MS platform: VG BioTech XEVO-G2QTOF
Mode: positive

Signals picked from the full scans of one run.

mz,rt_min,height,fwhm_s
188.960,10.31,1.4e2,2
142.122,10.32,2.5e2,9
132.530,10.32,1.8e2,4
91.502,10.32,1.7e2,3
252.142,10.32,1.4e2,2
101.072,10.33,1.3e2,4
85.075,10.33,1.2e2,6
297.243,10.33,1.2e2,6
147.932,10.34,1.7e2,1
142.991,10.34,1.4e2,2
190.960,10.34,1.2e2,1
178.990,10.34,1.8e2,1
116.070,10.34,1.8e2,4
121.064,10.35,2.8e2,5
190.952,10.35,1.5e2,4
355.107,10.35,1.2e2,5
163.034,10.36,2.9e2,3
284.266,10.36,1.8e2,4
176.086,10.36,1.6e2,7
224.162,10.36,4.1e2,2
381.085,10.36,2.4e2,2
128.106,10.36,1.8e2,4
114.015,10.36,1.6e2,4
141.983,10.38,3.6e2,3
279.235,10.39,1.7e2,5
156.988,10.39,1.8e2,3
140.999,10.39,1.7e2,2
284.906,10.39,1.6e2,5
381.073,10.39,1.3e2,2
149.022,10.39,1.3e2,3
163.040,10.40,3.2e2,4
91.507,10.40,1.3e2,3
158.961,10.40,1.2e2,3
224.165,10.40,5.4e2,7
171.147,10.40,1.7e2,3
109.521,10.40,1.3e2,8
158.119,10.40,1.8e2,2
149.933,10.40,1.7e2,1
267.272,10.40,1.7e2,5
321.223,10.40,1.1e2,4
